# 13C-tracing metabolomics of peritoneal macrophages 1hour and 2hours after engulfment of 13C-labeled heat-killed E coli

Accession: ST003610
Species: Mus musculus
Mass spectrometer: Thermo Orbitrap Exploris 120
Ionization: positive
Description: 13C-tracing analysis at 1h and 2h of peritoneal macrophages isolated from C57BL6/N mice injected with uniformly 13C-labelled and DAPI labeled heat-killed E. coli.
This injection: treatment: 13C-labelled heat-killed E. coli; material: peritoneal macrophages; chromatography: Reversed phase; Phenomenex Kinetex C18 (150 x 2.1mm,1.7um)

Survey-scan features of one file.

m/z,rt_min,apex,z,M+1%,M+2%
159.969,0.89,6.6e5,-,-,-
181.996,0.89,7.4e4,2,21,-
238.928,0.90,5.2e4,-,-,-
89.008,0.90,7.3e4,-,-,-
81.521,0.91,7.7e5,-,-,-
97.515,0.91,6.6e5,-,-,-
159.969,0.92,6.9e5,-,-,-
181.996,0.92,7.5e4,-,-,-
112.520,0.92,4.4e4,-,-,-
77.999,0.93,4.5e5,-,-,-
91.006,0.94,5.9e4,-,-,-
202.078,0.94,8.0e5,-,-,-
112.520,0.94,4.5e4,-,-,-
404.236,0.97,1.4e5,-,-,-
115.964,0.97,1.4e5,-,-,-
195.993,0.98,2.3e5,-,-,-
101.012,0.99,5.9e4,-,-,-
111.021,0.99,1.1e6,-,-,-
90.507,1.00,4.1e5,-,-,-
203.139,1.00,4.5e4,-,-,-
202.078,1.01,7.9e5,-,-,-
159.969,1.01,7.4e5,-,-,-
218.139,1.01,1.3e5,-,-,-
115.964,1.02,1.3e5,-,-,-
181.996,1.02,8.5e4,-,-,-
158.003,1.03,2.8e5,-,-,-
119.029,1.03,5.6e4,-,-,-
97.515,1.04,7.8e5,-,-,-
112.018,1.04,5.9e5,-,-,-
143.959,1.04,6.1e4,-,-,-
115.964,1.05,1.4e5,-,-,-
156.991,1.05,9.9e4,-,-,-
101.012,1.05,5.6e4,-,-,-
159.969,1.06,7.8e5,-,-,-
102.034,1.06,5.6e5,-,-,-
181.996,1.06,8.0e4,-,-,-
172.956,1.07,3.3e5,1,4,-
83.536,1.07,8.2e4,-,-,-
88.509,1.07,5.2e5,-,-,-
68.993,1.07,3.2e5,-,-,-
130.008,1.08,6.2e4,-,-,-
80.049,1.08,5.9e4,-,-,-
118.528,1.08,4.3e5,-,-,-
160.076,1.08,1.8e5,1,11,-
112.520,1.08,4.5e4,-,-,-
99.014,1.09,8.5e5,-,-,-
77.999,1.09,5.6e5,-,-,-
202.078,1.09,8.1e5,-,-,-
177.102,1.10,5.5e4,-,-,-
97.515,1.11,8.0e5,-,-,-
181.996,1.11,7.3e4,-,-,-
70.013,1.11,2.4e5,-,-,-
111.021,1.12,1.2e6,-,-,-
98.510,1.12,1.1e5,-,-,-
156.991,1.12,9.7e4,-,-,-
112.520,1.12,5.0e4,-,-,-
86.006,1.12,4.4e4,-,-,-
143.959,1.13,5.3e4,-,-,-
97.515,1.13,8.2e5,-,-,-
90.507,1.13,4.1e5,-,-,-
158.003,1.14,3.1e5,-,-,-
112.520,1.14,4.7e4,-,-,-
181.996,1.14,7.9e4,2,37,-
90.507,1.15,3.3e5,-,-,-
115.964,1.15,1.4e5,-,-,-
241.884,1.15,5.7e4,-,-,-
98.016,1.15,4.6e4,-,-,-
102.034,1.16,4.7e5,-,-,-
176.972,1.16,2.7e5,-,-,-
143.997,1.16,7.8e4,-,-,-
112.520,1.16,4.7e4,-,-,-
158.003,1.16,2.9e5,-,-,-
184.986,1.17,3.3e5,-,-,-
119.029,1.17,4.5e4,-,-,-
81.521,1.17,8.0e5,-,-,-
186.956,1.17,4.0e5,-,-,-
170.488,1.17,8.6e4,-,-,-
112.018,1.18,5.3e5,-,-,-
70.013,1.18,2.1e5,-,-,-
202.078,1.18,8.1e5,-,-,-
97.515,1.19,7.9e5,-,-,-
176.972,1.20,2.7e5,-,-,-
98.016,1.20,4.5e4,-,-,-
87.004,1.20,7.5e5,-,-,-
118.528,1.20,4.4e5,-,-,-
119.528,1.20,6.3e4,-,-,-
217.155,1.20,5.0e4,-,-,-
166.086,1.21,7.0e5,-,-,-
97.515,1.21,8.5e5,1,2,-
148.019,1.21,4.5e4,-,-,-
118.528,1.22,4.0e5,-,-,-
143.959,1.22,5.0e4,-,-,-
101.012,1.22,4.7e4,-,-,-
202.078,1.22,8.0e5,-,-,-
88.509,1.22,5.1e5,1,4,72
119.029,1.22,5.1e4,-,-,-
112.520,1.22,4.6e4,-,-,-
181.996,1.23,7.7e4,-,-,-
97.515,1.23,8.0e5,-,-,-
101.012,1.23,4.9e4,-,-,-
